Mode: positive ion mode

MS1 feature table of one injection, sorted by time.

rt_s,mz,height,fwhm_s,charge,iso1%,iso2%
762,140.997,2.9e1,7,-,-,-
763,546.317,9.1e1,4,1,32,-
763,423.308,2.2e1,4,-,-,-
765,340.356,5.0e1,18,-,-,-
765,100.507,4.7e1,24,-,-,-
765,111.517,3.3e1,7,-,-,-
765,622.374,6.5e1,3,1,46,-
765,115.964,2.8e1,6,-,-,-
766,588.360,8.8e1,5,1,47,-
766,303.687,3.3e1,4,-,-,-
766,112.515,2.0e1,7,-,-,-
767,113.961,2.2e1,5,-,-,-
767,812.451,3.8e1,3,-,-,-
767,141.957,3.5e1,17,-,-,-
768,243.887,2.2e1,5,-,-,-
768,840.501,2.0e1,3,-,-,-
769,182.963,2.8e1,12,-,-,-
769,839.494,4.2e1,6,-,-,-
771,143.959,3.6e1,8,-,-,-
772,141.982,3.3e1,8,-,-,-
772,115.963,2.6e1,16,-,-,-
772,506.320,2.1e1,4,-,-,-
772,895.425,2.0e1,4,-,-,-
772,340.351,4.3e1,6,-,-,-
773,489.264,4.8e1,4,-,-,-
773,471.248,3.4e1,7,1,38,-
774,812.459,6.2e1,5,-,-,-
774,165.985,2.2e1,5,-,-,-
775,158.961,2.6e1,25,-,-,-
777,565.202,5.4e1,4,1,38,53
777,491.271,9.0e1,7,-,-,-
777,473.260,6.4e1,6,1,33,-
777,1017.562,4.1e1,6,1,50,-
777,562.195,2.4e1,4,-,-,-
778,340.357,3.1e1,6,-,-,-
778,840.491,2.3e1,3,-,-,-
778,334.312,4.3e1,3,-,-,-
778,503.266,3.4e1,5,-,-,-
779,474.270,2.1e1,7,-,-,-
779,580.316,4.3e1,5,-,-,-
780,748.435,5.3e1,4,-,-,-
780,140.995,3.3e1,41,-,-,-
780,186.967,2.5e1,5,-,-,-
780,228.234,2.4e1,4,-,-,-
780,812.460,7.0e1,4,1,54,-
780,335.254,3.9e1,8,-,-,-
780,497.303,3.3e1,5,-,-,-
780,693.457,2.5e1,2,-,-,-
780,165.985,2.1e1,4,-,-,-
781,659.363,5.4e1,4,-,-,-
781,890.547,4.8e1,3,-,-,-
781,466.217,3.9e1,5,-,-,-
781,141.983,3.1e1,5,-,-,-
781,549.416,7.2e1,4,-,-,-
782,465.215,5.1e1,3,2,71,-
782,873.518,6.4e1,6,-,-,-
783,112.517,2.7e1,20,-,-,-
785,141.958,2.7e1,9,-,-,-
787,747.428,9.1e1,4,1,39,-
787,812.457,6.2e1,5,1,43,-
787,549.410,4.8e1,4,1,43,-
787,531.400,9.5e1,5,-,-,-
787,711.464,5.6e1,5,-,-,-
787,465.216,5.4e1,4,2,56,-
787,890.549,3.9e1,4,1,49,-
787,186.981,2.7e1,9,-,-,-
788,840.494,3.6e1,21,-,-,-
788,279.192,3.4e1,3,-,-,-
788,466.210,2.6e1,3,-,-,-
788,335.149,2.1e1,4,-,-,-
790,261.220,4.2e1,5,-,-,-
790,335.256,3.9e1,3,-,-,-
790,839.496,5.6e1,20,-,-,-
790,241.882,2.0e1,5,-,-,-
793,418.236,5.6e1,4,-,-,-
793,870.493,4.1e1,4,1,48,-
793,925.408,3.3e1,4,-,-,-
793,339.282,2.5e1,5,-,-,-
793,489.166,2.7e1,5,-,-,-
793,591.099,2.5e1,3,-,-,-
794,493.162,4.2e1,12,1,34,-
794,245.225,2.0e1,7,-,-,-
794,488.158,2.5e1,5,-,-,-
794,269.172,2.1e1,9,-,-,-
795,263.235,8.1e1,7,-,-,-
795,419.263,2.3e1,5,-,-,-
795,335.264,2.0e1,5,-,-,-
796,243.883,2.7e1,4,-,-,-
796,158.959,2.1e1,7,-,-,-
796,165.991,2.1e1,9,-,-,-
797,141.984,2.9e1,7,-,-,-
797,113.965,2.3e1,16,-,-,-
797,339.289,2.2e1,4,-,-,-
797,515.319,2.2e1,4,-,-,-
798,895.402,2.1e1,8,-,-,-
798,545.380,2.0e1,12,-,-,-
799,143.961,4.2e1,25,-,-,-
799,243.887,2.3e1,3,-,-,-
801,895.419,2.9e1,9,-,-,-
801,113.015,3.2e1,21,-,-,-
801,141.960,2.5e1,5,-,-,-
802,261.223,4.8e1,3,-,-,-
802,182.964,3.0e1,6,-,-,-
802,158.965,2.8e1,5,-,-,-
802,335.255,2.0e1,15,-,-,-
803,354.266,5.4e1,4,-,-,-
803,869.472,3.3e1,4,-,-,-
804,145.954,2.3e1,15,-,-,-
804,840.510,3.0e1,6,1,50,-
804,243.884,2.9e1,13,-,-,-
805,182.967,3.0e1,8,-,-,-
806,143.960,4.4e1,7,-,-,-
808,524.371,3.6e1,5,-,-,-
808,839.484,5.4e1,6,-,-,-
809,457.226,3.1e1,4,-,-,-
809,115.965,2.8e1,36,-,-,-
810,143.957,3.7e1,2,-,-,-
811,529.385,9.4e1,9,-,-,-
811,464.718,2.0e1,6,-,-,-
811,491.274,8.8e1,11,1,33,-
811,917.515,6.0e1,5,-,-,-
811,691.424,2.6e1,6,-,-,-
812,537.184,6.2e1,12,-,-,-
812,888.526,4.3e1,5,1,52,-
812,473.262,8.0e1,10,-,-,-
812,992.551,2.9e1,3,-,-,-
812,543.185,2.9e1,10,-,-,-
813,290.608,8.1e1,8,2,36,-
813,271.091,5.9e1,8,-,-,-
813,509.281,5.8e1,7,-,-,-
813,537.190,5.6e1,5,-,-,-
813,528.335,3.8e1,3,-,-,-
813,1019.436,2.9e1,3,-,-,-
813,847.521,2.5e1,8,-,-,-
813,512.723,2.5e1,7,-,-,-
813,511.223,9.1e1,9,2,50,-
813,531.265,5.7e1,10,-,-,-
813,336.326,5.6e1,3,-,-,-
813,291.604,4.5e1,12,-,-,-
813,918.526,2.6e1,7,1,54,-
813,616.416,2.2e1,5,-,-,-
813,1123.383,2.0e1,8,-,-,-
814,711.202,8.3e1,6,-,-,-
814,290.605,7.9e1,7,2,37,-
814,947.513,7.0e1,8,-,-,-
814,991.548,5.3e1,6,-,-,-
814,1503.715,5.3e1,5,1,67,69
814,599.408,4.0e1,3,-,-,-
814,542.188,3.6e1,7,-,-,-
814,617.414,3.5e1,5,-,-,-
814,527.234,3.2e1,4,-,-,-
814,780.810,2.5e1,4,2,84,-
814,1025.429,2.4e1,4,-,-,-
814,1013.521,2.2e1,6,-,-,-
814,578.195,6.3e1,8,1,42,-
814,304.972,6.1e1,12,-,-,-
814,536.184,4.9e1,9,-,-,-
814,713.199,3.8e1,6,-,-,-
814,973.456,3.0e1,8,-,-,-
814,705.342,2.9e1,7,-,-,-
814,968.533,2.9e1,3,-,-,-
814,1121.384,2.5e1,8,-,-,-
815,888.517,4.8e1,6,1,47,-
815,464.210,2.5e1,6,-,-,-
815,745.410,2.0e1,4,-,-,-
815,339.288,3.3e1,6,1,24,-
816,967.538,8.3e1,7,-,-,-
816,536.176,5.1e1,6,-,-,-
816,271.094,5.0e1,6,2,39,-
816,270.597,3.8e1,11,-,-,-
816,1019.436,3.5e1,3,-,-,-
816,528.323,3.4e1,5,-,-,-
816,1018.460,2.1e1,4,-,-,-
816,715.186,2.0e1,5,-,-,-
816,538.180,3.6e1,8,-,-,-
816,291.609,3.6e1,6,-,-,-
816,291.106,2.5e1,5,-,-,-
816,492.281,2.4e1,4,-,-,-
816,580.203,2.3e1,8,-,-,-
817,538.187,3.8e1,11,-,-,-
817,712.205,2.2e1,4,-,-,-
817,917.504,5.0e1,7,-,-,-
817,639.118,3.4e1,8,-,-,-
818,840.503,3.0e1,9,-,-,-
818,713.187,2.1e1,4,-,-,-
819,140.994,2.5e1,5,-,-,-
819,534.275,3.3e1,5,-,-,-
820,691.420,3.0e1,4,-,-,-
820,918.519,2.3e1,6,-,-,-
820,673.432,2.9e1,8,1,45,-
821,418.250,4.1e1,4,-,-,-
821,110.017,2.3e1,19,-,-,-
821,263.233,4.6e1,6,-,-,-
821,491.173,3.2e1,5,1,33,-
821,633.404,2.5e1,4,-,-,-
821,511.216,2.4e1,2,-,-,-
821,338.270,2.2e1,4,-,-,-
822,893.471,4.1e1,3,-,-,-
822,186.984,2.3e1,12,-,-,-
822,639.126,2.1e1,3,-,-,-
